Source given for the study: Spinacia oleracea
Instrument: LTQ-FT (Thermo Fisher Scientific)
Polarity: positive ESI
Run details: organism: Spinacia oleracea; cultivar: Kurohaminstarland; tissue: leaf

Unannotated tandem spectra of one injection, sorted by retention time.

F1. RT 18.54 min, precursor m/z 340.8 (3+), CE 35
475.4 9
461.4 100
452.3 10
447.2 5
438.3 9
402.7 3
396.8 3
331.7 5
325.7 19
301.9 3

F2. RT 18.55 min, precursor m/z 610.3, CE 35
578.3 10
577.2 24
449.1 23
448.2 100
436.1 13
398.2 23
397.2 97
368.2 11
365.2 14
195.1 16

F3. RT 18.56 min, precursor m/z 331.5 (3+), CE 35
475.3 24
461.3 100
447.3 22
438.3 12
424.1 6
396.9 13
322.2 22
316.3 38
315.6 14
306.4 13

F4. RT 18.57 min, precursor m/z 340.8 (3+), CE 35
475.4 8
461.3 100
452.3 10
438.8 3
438.1 6
402.6 3
396.8 3
331.8 7
325.6 23
315.9 3

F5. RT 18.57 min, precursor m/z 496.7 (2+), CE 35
482.7 2
474.3 4
473.6 12
447.3 44
438.3 73
433.3 4
424.3 100
415.9 7
410.4 12

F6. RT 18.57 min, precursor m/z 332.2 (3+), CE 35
475.4 19
462.3 15
461.4 100
447.9 11
447.1 17
396.8 12
322.4 22
316.4 38
315.7 16
306.5 12

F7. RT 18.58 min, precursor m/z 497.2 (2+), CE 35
482.9 5
474.3 8
473.7 16
447.3 46
439.3 5
438.3 75
425.2 8
424.3 100
415.9 8
410.4 8

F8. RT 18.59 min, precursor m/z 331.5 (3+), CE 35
475.3 31
461.8 41
461.2 100
447.2 28
438.3 15
424.1 10
396.7 15
322.2 27
316.0 66
306.2 10

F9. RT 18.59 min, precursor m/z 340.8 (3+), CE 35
475.3 8
461.4 100
452.4 9
447.1 4
438.3 9
402.8 3
396.8 4
331.6 5
325.6 22
315.9 4

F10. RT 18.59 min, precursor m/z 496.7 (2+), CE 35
482.9 6
473.9 19
447.3 48
438.3 76
433.3 4
424.4 100
415.9 8
410.5 13

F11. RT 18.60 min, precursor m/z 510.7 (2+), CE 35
496.8 4
487.9 19
461.4 41
452.3 71
447.2 3
438.4 100
430.3 3
429.7 4
424.9 3
424.2 10

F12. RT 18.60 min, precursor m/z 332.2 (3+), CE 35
475.9 13
475.2 14
462.3 14
461.4 100
447.4 25
438.4 10
396.9 13
322.3 22
316.3 35
315.6 14

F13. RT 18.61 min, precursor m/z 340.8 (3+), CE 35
475.4 10
461.3 100
452.3 9
447.4 3
438.3 8
402.9 4
331.8 6
325.6 18
316.4 2
315.6 2

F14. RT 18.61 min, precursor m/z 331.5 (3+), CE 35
475.3 23
461.4 100
447.3 30
438.4 11
424.8 5
424.1 8
396.8 14
322.3 17
316.1 47
306.4 10

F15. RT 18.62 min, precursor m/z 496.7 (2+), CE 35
482.7 4
474.3 4
473.7 12
447.3 42
438.3 64
433.3 3
424.3 100
416.4 3
415.7 3
410.3 9

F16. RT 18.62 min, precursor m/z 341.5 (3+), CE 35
475.4 8
462.4 13
461.5 100
452.4 9
447.5 3
438.4 9
402.8 4
396.9 3
331.7 9
325.7 21

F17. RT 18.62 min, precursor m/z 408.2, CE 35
390.1 2
333.2 16
279.1 100
262.0 54
162.1 20

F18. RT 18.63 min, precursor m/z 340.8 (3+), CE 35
475.3 9
461.4 100
452.7 3
452.1 6
447.4 3
438.4 8
402.6 4
396.9 4
331.6 5
325.7 18

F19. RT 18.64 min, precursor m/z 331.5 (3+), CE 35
475.4 21
461.3 100
447.8 8
447.1 17
424.2 9
396.8 13
322.3 16
316.3 29
315.7 15
306.4 10

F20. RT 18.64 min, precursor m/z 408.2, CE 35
390.0 3
333.1 16
279.1 100
262.0 56
162.1 23

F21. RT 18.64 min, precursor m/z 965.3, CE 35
949.1 45
947.0 62
934.1 30
924.4 87
916.0 44
890.1 100
862.5 70
837.1 52
835.0 73
389.1 31

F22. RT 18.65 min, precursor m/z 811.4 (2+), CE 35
1221.4 9
1165.5 15
1164.5 18
788.1 13
737.4 17
736.6 100
722.6 17
680.5 49
679.8 27
666.5 14

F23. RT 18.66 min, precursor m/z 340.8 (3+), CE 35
475.3 7
461.3 100
452.3 11
447.4 4
438.3 9
402.8 4
396.8 3
331.6 5
325.7 19

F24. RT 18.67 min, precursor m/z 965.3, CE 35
943.7 80
922.7 67
919.4 46
914.8 100
902.9 41
705.2 27
604.3 29
532.2 33
479.2 29
389.0 30

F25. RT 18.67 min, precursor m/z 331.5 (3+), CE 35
475.3 21
461.3 100
447.2 20
438.3 10
424.4 11
396.8 14
322.3 18
316.3 24
315.7 18
306.3 10

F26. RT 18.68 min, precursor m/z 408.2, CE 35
390.1 3
333.1 17
279.1 100
261.9 58
260.1 5
259.2 2
162.1 22

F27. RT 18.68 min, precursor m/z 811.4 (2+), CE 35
1221.4 14
1165.4 25
1164.5 23
788.4 14
737.0 100
736.3 58
722.6 26
680.6 71
679.7 42
666.5 25

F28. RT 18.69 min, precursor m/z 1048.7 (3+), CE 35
1490.4 37
1027.7 77
1027.0 62
1023.8 100
1021.4 68
1017.8 69
1014.0 37
1002.4 40
994.1 60
985.6 42

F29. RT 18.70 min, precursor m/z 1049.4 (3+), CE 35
1028.1 81
1027.4 100
1024.4 62
1023.8 54
1021.7 61
1018.4 64
1015.5 37
1014.3 34
1012.3 34
994.3 43

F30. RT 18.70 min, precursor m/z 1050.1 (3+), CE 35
1492.2 22
1437.1 20
1028.8 46
1028.0 100
1024.2 26
1022.6 23
1021.8 32
1018.5 29
1012.9 32
994.9 20

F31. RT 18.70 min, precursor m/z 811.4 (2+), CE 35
1165.5 13
1164.5 17
1065.4 9
788.1 15
737.4 13
736.6 100
722.6 15
680.5 36
679.8 28
666.4 14

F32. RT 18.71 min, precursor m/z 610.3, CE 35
577.2 23
449.2 25
448.2 99
436.2 13
398.2 27
397.2 100
368.1 14
365.2 15
236.2 10
195.1 19

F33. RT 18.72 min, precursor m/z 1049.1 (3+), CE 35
1491.1 30
1435.9 26
1028.1 52
1027.3 100
1024.2 39
1021.8 45
1017.9 70
1014.3 26
1002.3 32
988.3 25

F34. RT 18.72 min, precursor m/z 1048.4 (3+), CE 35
1027.3 100
1023.5 50
1021.3 49
1018.0 36
1017.4 27
1015.5 24
1014.4 28
1000.3 25
988.2 31
984.6 27

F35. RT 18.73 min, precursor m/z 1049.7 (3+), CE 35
1436.7 29
1028.3 34
1027.6 100
1024.2 62
1022.0 35
1018.4 50
1012.8 46
1002.7 37
1000.8 38
994.8 45

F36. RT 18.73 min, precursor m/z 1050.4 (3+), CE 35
1437.2 33
1028.7 100
1027.8 68
1024.5 51
1022.2 46
1018.9 59
1015.3 27
1012.8 32
1009.4 27
995.3 52

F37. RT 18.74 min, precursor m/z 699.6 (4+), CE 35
955.1 50
904.7 51
895.4 25
854.0 84
818.6 100
768.1 53
686.4 68
684.3 36
587.1 27
480.0 43

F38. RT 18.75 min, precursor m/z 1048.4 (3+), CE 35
1027.8 100
1027.1 83
1024.6 33
1023.6 51
1021.6 39
1018.0 73
1014.3 30
1002.4 47
994.1 47
992.7 31

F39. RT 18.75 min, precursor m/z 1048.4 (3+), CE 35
1435.8 27
1027.2 100
1023.5 27
1021.4 60
1017.4 20
1015.2 23
1013.9 26
1011.8 22
991.9 18
984.8 17

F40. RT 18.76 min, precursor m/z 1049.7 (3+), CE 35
1436.7 21
1378.8 20
1027.7 100
1024.1 46
1022.5 35
1021.6 25
1018.6 34
1012.7 23
1008.7 23
994.7 55

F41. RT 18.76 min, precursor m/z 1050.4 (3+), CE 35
1491.7 22
1028.9 48
1028.1 100
1024.6 61
1022.4 58
1019.3 47
1018.5 41
1015.0 30
1003.6 23
995.2 52

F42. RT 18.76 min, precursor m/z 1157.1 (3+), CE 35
1097.3 100

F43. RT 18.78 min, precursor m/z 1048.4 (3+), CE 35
1491.7 25
1435.7 24
1027.6 100
1023.8 48
1021.2 26
1018.3 25
1017.6 57
1014.2 35
994.2 45
986.3 23

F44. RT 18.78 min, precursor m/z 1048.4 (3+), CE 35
1459.3 21
1435.6 29
1027.3 100
1023.6 69
1021.2 62
1017.8 38
1014.2 28
1002.4 23
988.2 19
967.2 18

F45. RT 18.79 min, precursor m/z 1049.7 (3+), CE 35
1460.0 14
1437.5 13
1028.8 14
1027.8 100
1024.7 16
1024.0 16
1021.8 43
1018.3 38
1014.5 19
985.5 18

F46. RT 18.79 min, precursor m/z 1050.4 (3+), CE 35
1492.1 21
1437.2 20
1029.2 29
1028.3 100
1024.7 31
1022.7 35
1018.7 33
1013.1 34
995.4 39
989.9 22

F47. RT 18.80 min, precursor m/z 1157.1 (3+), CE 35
922.5 100

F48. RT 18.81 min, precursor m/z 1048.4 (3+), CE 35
1491.0 29
1027.3 100
1024.1 33
1023.4 33
1021.3 57
1018.0 48
1014.0 24
1011.9 34
1008.6 25
994.4 30

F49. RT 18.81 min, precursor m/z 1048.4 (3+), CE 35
1435.7 19
1027.3 100
1023.5 19
1021.5 39
1017.8 45
1017.2 17
1015.4 17
1008.4 27
994.5 16
993.9 17

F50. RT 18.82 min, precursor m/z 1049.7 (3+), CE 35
1436.5 27
1028.5 28
1027.6 100
1024.8 26
1024.1 49
1021.8 60
1018.2 71
1015.0 28
1011.6 23
1002.8 27

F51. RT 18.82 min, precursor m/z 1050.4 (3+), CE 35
1436.6 28
1034.6 24
1028.3 100
1025.2 21
1024.5 24
1022.7 42
1018.8 33
1016.0 36
995.2 37
974.2 21

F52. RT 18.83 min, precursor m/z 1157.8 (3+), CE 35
1675.8 13
1313.7 26
1107.9 100
995.5 10
858.3 7
853.9 26

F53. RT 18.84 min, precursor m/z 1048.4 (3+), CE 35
1490.7 41
1421.5 34
1027.5 100
1023.8 84
1022.3 32
1021.5 58
1018.6 34
1017.8 80
1014.3 33
973.0 27

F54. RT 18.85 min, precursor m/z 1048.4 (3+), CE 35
1458.7 32
1027.3 100
1023.6 89
1021.4 52
1017.8 84
1014.1 43
1012.0 55
1000.2 33
994.1 35
992.0 33

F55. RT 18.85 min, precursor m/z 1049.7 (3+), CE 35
1491.5 26
1436.7 36
1028.4 30
1027.5 100
1024.1 43
1021.6 56
1018.3 78
1015.1 47
994.7 37
973.6 27

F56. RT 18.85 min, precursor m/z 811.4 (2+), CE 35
1165.5 22
1164.4 30
1065.4 17
788.5 18
737.0 100
736.3 88
722.6 32
680.5 75
679.7 49
666.1 36

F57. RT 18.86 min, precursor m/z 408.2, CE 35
390.1 4
333.1 8
279.1 100
262.1 46
162.0 20
159.3 2

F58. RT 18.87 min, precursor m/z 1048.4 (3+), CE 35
1491.3 20
1028.2 20
1027.4 100
1023.6 29
1021.8 33
1018.0 31
1014.3 36
1012.5 19
1011.8 22
989.0 18

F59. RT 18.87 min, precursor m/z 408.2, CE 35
390.1 4
333.2 8
279.1 100
262.0 40
261.4 6
162.1 20
159.2 2

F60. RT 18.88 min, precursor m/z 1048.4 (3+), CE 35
1490.7 32
1435.5 28
1027.3 100
1023.5 32
1021.3 37
1017.8 38
1014.1 21
1008.5 25
994.1 21
988.3 19

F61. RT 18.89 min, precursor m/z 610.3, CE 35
577.2 25
449.2 21
448.1 97
436.1 14
398.2 23
397.2 100
368.1 11
365.2 13
236.2 9
195.1 17

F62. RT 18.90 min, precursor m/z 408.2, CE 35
390.0 3
333.1 8
279.1 100
262.0 45
260.2 3
176.0 2
162.1 21
159.1 2

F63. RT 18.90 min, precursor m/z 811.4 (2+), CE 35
1221.5 10
1165.4 12
1164.5 20
788.2 16
737.4 15
736.6 100
722.6 17
680.5 45
679.7 40
666.0 25

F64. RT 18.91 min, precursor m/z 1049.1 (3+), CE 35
1491.4 33
1436.3 65
1027.9 78
1027.3 100
1023.9 87
1021.8 84
1017.8 36
1012.5 46
994.1 35
988.5 51

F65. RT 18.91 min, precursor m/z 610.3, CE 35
577.3 25
449.1 25
448.2 100
436.1 15
398.2 25
397.2 100
368.1 13
365.2 13
236.1 8
195.1 18

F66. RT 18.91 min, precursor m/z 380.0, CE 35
311.9 100
311.1 41
310.0 9

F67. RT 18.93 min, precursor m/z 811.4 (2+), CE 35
1165.5 14
1164.5 17
788.1 18
737.4 13
736.6 100
722.5 18
680.9 14
680.0 62
666.5 13
665.8 12

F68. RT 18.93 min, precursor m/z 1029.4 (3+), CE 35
1462.2 24
1431.6 16
1407.1 23
1008.4 100
1002.7 20
998.9 30
997.0 17
993.2 22
975.3 32
969.6 19

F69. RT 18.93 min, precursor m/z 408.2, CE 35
390.2 4
333.2 8
279.1 100
262.1 34
261.2 8
260.1 7
259.1 3
162.1 19

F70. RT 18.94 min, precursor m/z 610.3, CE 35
577.2 25
449.2 21
448.2 100
436.2 12
398.3 22
397.2 100
368.1 12
365.2 14
236.2 10
195.2 18

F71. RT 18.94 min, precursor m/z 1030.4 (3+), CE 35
1462.7 19
1407.2 20
1008.5 100
1005.4 18
1002.7 64
1000.8 15
999.1 14
996.9 19
976.3 14
975.7 17

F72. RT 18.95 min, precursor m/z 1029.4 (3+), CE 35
1463.2 30
1350.1 27
1009.2 51
1008.3 100
1002.8 41
1000.4 24
999.1 35
975.6 61
969.4 28
954.4 26

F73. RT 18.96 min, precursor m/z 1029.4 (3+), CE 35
1462.6 19
1461.9 16
1407.4 27
1349.6 22
1008.3 100
1002.2 40
998.7 33
975.1 37
969.3 33
951.7 20

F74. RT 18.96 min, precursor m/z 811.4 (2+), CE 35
1221.5 9
1165.5 15
1164.5 18
788.1 16
737.5 16
736.6 100
723.0 13
680.5 48
679.8 31
666.0 24

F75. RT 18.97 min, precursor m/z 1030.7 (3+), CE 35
1463.6 26
1462.7 35
1009.2 71
1008.4 100
1003.1 27
1002.3 56
999.3 36
981.9 25
975.8 65
973.7 28

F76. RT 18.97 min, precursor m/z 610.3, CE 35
577.2 23
449.1 22
448.2 100
436.1 12
398.2 22
397.2 98
368.2 11
365.2 13
236.2 8
195.1 18

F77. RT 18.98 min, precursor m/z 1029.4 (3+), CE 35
1462.7 27
1008.9 64
1008.2 98
1002.7 100
999.0 34
996.3 33
976.0 25
975.1 47
966.2 25
953.7 26

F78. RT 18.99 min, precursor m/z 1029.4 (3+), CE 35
1462.5 21
1461.7 21
1407.2 24
1349.7 27
1008.1 100
1002.5 60
1001.7 19
975.2 53
973.0 22
969.3 27

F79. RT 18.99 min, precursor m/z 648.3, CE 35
630.0 57
624.2 74
595.9 50
560.6 34
542.2 47
489.9 100
474.1 48
460.2 35
435.0 34
372.0 33

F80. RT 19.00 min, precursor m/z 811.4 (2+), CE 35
1221.5 10
1165.5 15
1164.5 18
788.1 16
737.5 11
736.6 100
723.1 11
680.9 14
680.0 62
666.1 18

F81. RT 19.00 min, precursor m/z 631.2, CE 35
613.2 42
609.8 33
549.6 35
524.6 40
518.3 37
455.0 100
434.1 54
427.3 39
302.3 35
279.5 79

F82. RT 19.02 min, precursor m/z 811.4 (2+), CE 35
1165.4 15
1164.5 19
788.0 13
737.4 22
736.5 100
722.6 19
681.0 12
680.0 66
666.5 14
665.8 13

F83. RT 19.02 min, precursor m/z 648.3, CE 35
638.2 38
631.1 62
630.0 100
561.8 41
538.9 54
537.4 50
466.3 39
399.9 57
384.7 66
259.2 44

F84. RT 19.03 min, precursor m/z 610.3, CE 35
577.2 25
449.2 22
448.2 99
436.1 12
398.3 21
397.2 100
368.2 11
365.2 13
236.1 9
195.1 17

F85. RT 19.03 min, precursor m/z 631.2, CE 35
613.1 54
609.2 100
601.3 53
538.7 56
535.3 39
515.4 60
469.0 73
450.3 56
410.1 66
405.3 62

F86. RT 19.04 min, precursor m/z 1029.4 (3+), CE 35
1463.0 43
1408.2 35
1407.2 42
1377.9 32
1008.7 100
1008.0 39
1002.3 86
999.3 50
975.5 46
973.6 30

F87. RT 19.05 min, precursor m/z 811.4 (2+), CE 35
1165.5 16
1164.5 23
788.2 13
737.4 15
736.6 100
722.6 17
680.5 41
679.7 37
666.6 15
665.8 12

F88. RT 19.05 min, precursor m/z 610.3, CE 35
577.2 23
449.2 21
448.2 100
436.1 12
398.2 25
397.2 87
368.2 12
365.2 13
236.1 8
195.1 17

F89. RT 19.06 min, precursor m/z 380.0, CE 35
312.0 100
311.2 48
310.2 14

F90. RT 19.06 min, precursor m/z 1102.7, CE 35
1084.5 37
1044.4 27
666.3 100
665.3 92
648.3 36
647.3 25
608.2 14
607.1 13
486.2 22
485.4 27

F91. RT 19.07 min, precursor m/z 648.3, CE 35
631.7 46
623.9 39
614.8 100
605.0 83
603.1 89
574.3 40
563.6 34
556.0 74
385.1 38
372.5 49

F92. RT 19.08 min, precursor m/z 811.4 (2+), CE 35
1165.5 22
1164.4 26
788.1 25
737.0 87
736.3 78
722.6 25
681.0 21
680.1 100
666.5 22
665.8 16

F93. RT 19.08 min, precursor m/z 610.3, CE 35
577.2 22
449.2 22
448.2 94
436.0 15
398.2 25
397.2 100
368.2 11
365.2 13
236.2 10
195.1 18

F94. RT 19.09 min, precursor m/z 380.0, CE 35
312.0 100
311.2 45
310.0 10

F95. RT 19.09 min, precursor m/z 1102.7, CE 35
1084.5 39
1044.4 20
666.3 100
665.2 61
648.3 23
647.3 13
608.2 11
487.2 9
486.2 23
485.3 18

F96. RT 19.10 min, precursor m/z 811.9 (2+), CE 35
1166.4 19
1165.5 15
788.9 17
738.0 17
737.2 100
723.5 13
680.9 46
680.2 35
666.9 17
666.2 11

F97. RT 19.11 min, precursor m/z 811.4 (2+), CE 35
1221.4 10
1165.4 15
1164.5 16
788.6 12
737.4 17
736.5 100
723.0 13
680.9 16
680.0 70
666.0 21

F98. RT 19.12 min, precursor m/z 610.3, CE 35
578.2 9
577.2 21
449.2 19
448.2 100
436.1 11
398.3 20
397.3 93
368.2 10
365.2 14
195.1 18

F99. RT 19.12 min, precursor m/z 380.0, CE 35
311.9 100
311.1 38
310.2 14

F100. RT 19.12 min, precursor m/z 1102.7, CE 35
1084.5 42
1044.3 25
892.3 10
666.3 100
665.2 64
648.3 25
647.4 27
486.2 22
485.3 12
339.2 11

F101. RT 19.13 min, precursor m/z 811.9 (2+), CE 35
1166.5 19
1165.5 25
788.6 17
738.0 28
737.3 74
736.7 77
723.3 17
680.4 100
666.8 20
666.1 21

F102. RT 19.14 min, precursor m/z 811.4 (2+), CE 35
1165.5 12
1164.4 21
1065.4 10
788.1 13
737.4 17
736.6 100
722.6 16
680.9 11
680.0 67
666.0 19

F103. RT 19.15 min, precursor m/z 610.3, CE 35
577.2 22
449.2 21
448.2 100
436.1 14
398.2 26
397.2 96
368.2 12
365.2 14
236.2 9
195.1 20

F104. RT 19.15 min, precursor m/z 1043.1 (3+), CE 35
1492.5 24
1482.8 32
1427.7 38
1370.5 26
1018.2 100
1012.8 28
1009.1 79
1003.6 33
989.0 51
977.4 28

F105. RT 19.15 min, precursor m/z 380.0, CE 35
312.0 100
311.2 36
310.1 11

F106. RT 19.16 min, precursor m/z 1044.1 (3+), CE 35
1482.7 56
1428.7 54
1427.7 48
1022.4 46
1018.9 100
1018.0 51
1006.9 62
1003.3 51
989.7 55
988.9 68

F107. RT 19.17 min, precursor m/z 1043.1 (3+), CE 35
1483.6 70
1482.8 78
1427.7 73
1370.6 56
1018.8 59
1018.1 100
1012.8 68
1012.1 83
1009.1 82
1006.7 59

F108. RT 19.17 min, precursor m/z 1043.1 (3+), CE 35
1482.8 59
1018.1 100
1012.3 41
1008.6 29
995.3 41
988.9 62
982.7 38
979.7 36
968.4 30
951.7 39

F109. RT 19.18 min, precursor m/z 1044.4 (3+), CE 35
1484.2 49
1483.1 42
1371.1 40
1028.4 39
1022.5 57
1019.3 51
1018.6 100
1012.8 66
1009.5 62
989.3 58

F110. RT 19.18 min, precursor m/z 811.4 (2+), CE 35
1221.5 8
1165.5 14
1164.5 20
788.1 16
737.5 16
736.6 100
722.6 17
680.9 12
680.0 64
666.1 22

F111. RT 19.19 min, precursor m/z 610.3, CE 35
577.2 22
449.2 22
448.1 93
436.2 11
398.3 24
397.2 100
368.2 11
365.2 13
236.1 8
195.1 17

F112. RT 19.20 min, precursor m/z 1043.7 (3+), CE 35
1483.2 31
1019.4 29
1018.3 100
1012.7 90
1009.0 52
1006.6 24
1003.5 30
989.1 28
983.8 25
983.1 39

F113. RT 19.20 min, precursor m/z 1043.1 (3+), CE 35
1482.6 65
1445.0 43
1427.9 40
1018.1 100
1012.2 59
1009.2 42
1006.2 40
1002.9 56
986.7 37
979.7 36

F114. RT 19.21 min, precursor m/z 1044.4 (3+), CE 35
1483.3 56
1429.3 57
1428.5 47
1019.3 44
1018.5 95
1012.6 100
1009.4 60
989.3 83
987.4 43
986.5 42

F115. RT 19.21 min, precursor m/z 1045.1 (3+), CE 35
1484.4 23
1446.8 28
1429.2 40
1029.2 27
1023.3 48
1019.4 100
1013.5 38
1010.1 31
1004.3 25
990.2 30

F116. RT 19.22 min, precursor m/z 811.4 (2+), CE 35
1222.5 12
1165.5 17
1164.5 18
788.2 12
737.5 24
736.6 100
723.1 16
680.9 16
680.1 68
666.2 28

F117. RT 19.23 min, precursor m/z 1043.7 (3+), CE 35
1483.1 60
1022.8 49
1022.1 57
1019.9 41
1018.9 70
1018.1 100
1012.6 89
1008.7 75
989.4 54
958.1 52

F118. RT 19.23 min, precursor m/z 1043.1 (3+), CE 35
1482.6 38
1473.5 21
1428.0 20
1022.2 22
1018.1 100
1012.2 52
1008.7 29
988.7 34
976.7 22
963.6 30
